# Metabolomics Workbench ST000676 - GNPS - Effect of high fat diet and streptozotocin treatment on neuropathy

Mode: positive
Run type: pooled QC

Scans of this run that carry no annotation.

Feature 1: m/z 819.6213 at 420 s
634.5828(100)
761.5853(35)
678.5491(23)
184.0727(13)
633.5788(10)

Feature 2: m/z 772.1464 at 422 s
630.5542(100)
610.5742(66)
631.5541(61)
184.0738(55)
592.5658(47)
629.5455(21)
747.6091(9)
627.5444(8)
185.0771(6)
712.5325(6)
754.6390(5)
768.5811(5)
746.6150(4)
628.5489(3)

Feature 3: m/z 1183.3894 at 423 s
1183.3844(100)
1120.6956(33)
1120.3596(30)
993.6600(12)
1177.7189(11)
937.1067(10)
1178.0515(10)
1173.2677(9)
1173.7656(8)
289.1486(8)
1087.6736(6)
1087.3362(6)
614.3251(6)
1123.7310(6)
1050.1830(5)
1050.6964(5)
937.6127(5)
831.0347(5)
994.1583(5)
1139.7141(4)
887.5634(4)
588.3163(4)
1173.2236(3)
1050.2225(3)
402.2275(3)
803.3894(3)
902.4761(2)
1161.6370(2)

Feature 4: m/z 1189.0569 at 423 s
1183.7230(100)
1183.3859(86)
1120.6975(30)
1120.3618(28)
1177.7130(9)
1087.6738(9)
937.1019(8)
1189.0704(8)
289.1520(8)
1173.7654(8)
1173.2601(7)
1087.3379(7)
1123.7360(7)
1050.2001(6)
1139.7014(6)
1178.0271(5)
993.6426(5)
588.3174(5)
1014.5425(4)
887.5563(4)
1139.3666(4)
1184.0447(4)
831.0282(3)
937.5945(3)
994.1583(3)
614.3201(3)

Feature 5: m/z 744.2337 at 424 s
603.5342(100)
184.0729(14)

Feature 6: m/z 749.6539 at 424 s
552.5065(100)
184.0731(93)
313.2735(54)
314.2764(49)
185.0760(37)
570.5164(28)
186.0768(26)
551.5013(21)
569.5146(6)
747.2170(4)
732.5676(4)
187.0802(3)

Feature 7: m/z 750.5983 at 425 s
553.5092(100)
184.0729(63)
361.2734(53)
314.2765(50)
313.2743(45)
390.2772(37)
552.5076(31)
185.0758(30)
571.5244(29)
186.0780(29)
387.2901(27)
315.2823(24)
609.5319(20)
551.5062(16)
609.5098(13)
364.2633(11)
187.0814(7)
569.5112(6)
570.5260(6)
579.5353(6)
732.5357(6)
733.5744(6)
392.2959(5)
203.1780(4)

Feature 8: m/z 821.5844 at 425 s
184.0729(100)
680.5695(85)
763.6068(26)
185.0768(11)
636.5898(9)
679.5733(6)
624.5078(5)

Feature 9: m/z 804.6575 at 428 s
746.6079(100)
804.6501(27)
184.0750(12)
703.5406(5)

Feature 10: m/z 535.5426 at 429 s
265.2717(100)
264.2683(92)
517.5154(23)
283.2827(13)
282.2802(12)
252.2701(9)
253.2724(8)
505.5138(7)

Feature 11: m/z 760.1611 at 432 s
184.0739(100)
185.0770(4)

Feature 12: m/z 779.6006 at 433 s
390.3061(100)
638.5579(84)
389.3051(68)
391.2807(29)
513.3171(7)
637.5548(6)
761.5681(6)
512.3130(4)

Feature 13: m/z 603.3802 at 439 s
265.2715(100)
265.2589(33)

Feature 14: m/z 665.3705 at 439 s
623.3259(100)
605.3094(67)
665.3712(45)
567.2608(41)
279.1160(13)
215.1417(10)
271.2087(9)
335.1737(8)
549.2573(6)
159.0777(5)
417.1597(5)
259.0714(5)
241.0539(5)
447.2280(5)
361.1064(4)
647.6039(4)
485.3010(4)
243.1738(4)

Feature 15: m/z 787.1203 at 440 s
184.0734(100)
185.0760(8)
124.9999(3)

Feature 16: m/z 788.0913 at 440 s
184.0728(100)
786.0915(7)

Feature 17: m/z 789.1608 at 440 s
184.0726(100)
185.0753(10)
124.9998(5)

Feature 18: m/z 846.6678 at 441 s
788.6132(100)
846.6553(32)
184.0726(10)

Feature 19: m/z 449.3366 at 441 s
59.0638(100)
449.3304(95)

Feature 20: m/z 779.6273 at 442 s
388.2915(100)
638.5582(91)
387.2896(84)
392.2918(51)
393.2975(36)
390.3071(20)
389.3055(18)
361.2738(9)
761.5676(7)
418.3099(7)
419.3041(7)
777.1154(7)
637.5602(7)
511.3044(6)
362.2802(6)
510.3080(5)
391.2793(5)

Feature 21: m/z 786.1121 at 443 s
184.0739(100)
768.6348(17)
767.6437(10)
606.5826(6)
588.5664(4)
185.0766(4)
264.2702(4)

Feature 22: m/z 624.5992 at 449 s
606.5785(100)
264.2687(27)
588.5809(19)
59.0631(16)
379.2841(14)
588.5626(11)
548.5450(11)
250.2541(10)
589.5074(9)
353.2798(7)
238.2470(6)
575.5536(5)
519.4619(4)
252.2556(3)

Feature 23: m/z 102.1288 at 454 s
60.0477(100)
102.1284(59)
60.0832(15)

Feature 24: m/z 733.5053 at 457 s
733.5079(100)
340.2928(64)
341.2954(57)
592.5692(44)
394.3004(33)
342.2993(31)
393.2992(28)
339.2876(21)
392.2929(16)
715.5809(12)
184.0733(12)
71.0628(11)
591.5676(10)
395.2993(10)
590.5674(8)
369.3256(6)
731.2425(6)
367.3282(6)
365.2708(5)
295.3073(4)
368.3187(4)
465.3047(4)
464.2952(4)
463.2927(4)
450.3289(3)
308.2993(3)
247.2486(3)
366.2571(3)

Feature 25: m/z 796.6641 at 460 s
778.6506(100)
796.6588(97)
616.6028(44)
598.5841(14)
264.2666(13)
655.5632(10)
634.6165(5)
250.2558(4)

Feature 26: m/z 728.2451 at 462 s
339.2885(100)
390.2757(53)
587.5359(33)
462.3027(11)
392.2943(5)
305.2844(4)
292.2957(3)

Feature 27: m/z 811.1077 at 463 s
630.6112(100)
648.6262(96)
264.2682(16)
265.2690(14)
751.5721(12)
631.6235(10)
629.6066(10)
649.6363(8)
184.0724(8)
632.6267(8)
602.5872(7)
620.5969(6)
266.2761(6)
628.6131(6)
627.5814(5)
612.6134(5)
647.6219(4)
649.6118(4)
618.6095(3)
284.2924(3)

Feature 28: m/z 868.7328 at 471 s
868.7314(100)
792.6685(29)
630.6155(12)
810.6802(9)
612.6016(3)
264.2682(3)
59.0636(3)
648.6282(2)
865.9521(1)

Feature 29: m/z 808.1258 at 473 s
628.6013(100)
262.2543(34)
630.6151(32)
646.6078(21)
646.6259(15)
616.6083(14)
419.3506(13)
792.6533(12)
387.3013(11)
806.6222(9)
806.0667(9)
393.2739(8)
667.5997(7)
280.2697(6)
264.2786(6)
790.6246(6)
790.6606(6)
667.5829(5)
630.6649(5)
624.6182(5)

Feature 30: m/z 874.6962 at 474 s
689.6422(100)
816.6480(90)
184.0731(9)

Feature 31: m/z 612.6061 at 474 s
577.5178(100)
339.2884(60)
313.2729(58)
595.5275(10)
264.2677(3)

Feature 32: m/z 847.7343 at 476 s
662.6116(100)
789.6754(96)
789.6069(15)
184.0724(15)
830.6953(11)
661.6089(9)
668.6520(7)
667.6375(4)

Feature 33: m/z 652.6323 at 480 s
652.6348(100)
634.6119(100)
616.6039(19)
264.2682(16)
381.3045(12)
547.4738(11)
379.2854(10)
355.2818(8)
604.5975(8)
575.5026(7)
252.2687(5)
407.3082(3)
59.0640(3)

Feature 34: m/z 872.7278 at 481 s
872.7385(100)
687.6270(71)
814.6918(6)
652.6505(4)
184.0731(4)

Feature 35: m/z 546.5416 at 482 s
546.5465(100)
151.0957(47)
529.3649(24)
529.3849(16)
403.2378(16)
89.0576(12)
291.2383(9)
247.2134(5)
335.2564(2)

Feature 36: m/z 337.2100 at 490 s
59.0631(100)
337.2131(58)
279.0934(7)
95.0912(5)
175.1525(4)

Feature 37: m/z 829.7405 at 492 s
811.6812(100)
649.6298(60)
631.6192(41)
648.6274(13)
264.2678(12)
619.6201(11)
630.6166(11)
265.2713(9)
633.6351(8)
667.6419(8)

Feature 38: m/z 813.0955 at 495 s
632.6281(100)
650.6379(60)
794.6843(51)
264.2695(35)
265.2736(19)
631.6182(12)
630.6190(12)
634.6409(8)
614.6237(7)
266.2725(7)
795.6899(7)
620.6189(6)
651.6403(5)
184.0739(5)
282.2780(4)
602.6221(4)
649.6144(3)

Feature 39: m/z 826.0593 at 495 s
807.6868(100)
645.6280(22)
645.6516(14)
262.2525(12)
664.6553(10)
263.2554(9)
808.6594(5)
627.6387(5)
766.6088(3)
644.6430(3)
646.6276(3)

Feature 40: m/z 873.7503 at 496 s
815.6994(100)
184.0732(17)
688.6302(11)

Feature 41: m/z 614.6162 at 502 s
579.5342(100)
341.3050(49)
313.2727(44)
264.2680(21)
327.2894(7)
597.5461(5)

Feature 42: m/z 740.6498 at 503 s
467.3721(100)
551.5114(50)
551.4855(17)
723.6294(11)
467.4020(4)

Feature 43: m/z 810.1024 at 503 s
630.6152(100)
419.3494(67)
392.2958(44)
264.2697(41)
792.6746(35)
648.6214(23)
632.6188(21)
669.6159(16)
184.0726(14)
618.6191(13)
252.2719(12)
794.6718(11)
669.5799(9)
669.6332(9)
632.6451(7)
792.7067(7)
294.3155(7)
750.6023(6)
265.2498(6)
792.6518(5)
794.6943(5)
792.6226(5)
751.5171(5)
614.6417(4)
262.2526(4)
362.2724(3)
810.1131(3)

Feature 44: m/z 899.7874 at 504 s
899.7921(100)
794.6872(55)
839.6948(32)
812.6949(28)
632.6370(13)
714.6494(10)
812.7405(9)
184.0748(9)
841.7318(6)
836.6794(5)
88.1140(5)
780.6233(5)
264.2665(4)
614.6058(4)
282.2785(3)
882.6229(3)
186.0820(2)
843.6895(2)
823.7203(2)
185.0748(2)
780.5954(2)
841.6939(2)
841.6749(2)

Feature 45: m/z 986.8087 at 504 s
986.8112(100)
175.1189(53)
926.6502(15)
844.6809(10)
870.6857(2)
184.0734(2)
866.5882(2)
942.6693(2)

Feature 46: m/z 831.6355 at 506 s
669.6559(100)
651.6461(64)
814.7105(48)
184.0725(47)
652.6600(35)
690.6339(20)
634.6477(19)
668.6561(15)
813.6927(14)
185.0769(11)
650.6404(10)
689.6324(5)
829.0817(4)
688.6217(4)
186.0789(4)
633.6274(3)
771.6037(3)

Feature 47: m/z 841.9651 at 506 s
184.0729(100)
679.6774(93)
661.6636(59)
782.6272(47)
824.6972(32)
823.7106(20)
658.6365(16)
678.6708(15)
644.6310(11)
660.6624(10)
657.6371(7)
643.6332(4)
662.6517(4)
780.6125(4)

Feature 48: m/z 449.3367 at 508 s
449.3400(100)
59.0632(53)
428.8430(2)

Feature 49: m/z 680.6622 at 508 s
663.4518(100)
575.5020(39)
607.3894(39)
680.6576(33)
407.3142(29)
551.3281(25)
383.3154(21)
495.2647(19)
409.3313(12)
381.3008(11)
662.6448(5)
439.2009(4)
59.0630(3)

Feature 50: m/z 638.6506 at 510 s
621.3095(100)
638.6471(85)
603.5271(33)
509.1798(25)
341.3000(14)
565.2593(12)
603.5526(11)
339.2859(10)
337.2833(10)
621.6031(9)
59.0628(8)
453.1245(7)
223.0534(6)
621.5329(6)
603.5864(5)
335.1819(5)
620.5850(4)
620.6296(4)
565.2360(4)

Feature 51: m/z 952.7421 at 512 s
894.6908(100)
952.7468(23)
184.0728(5)
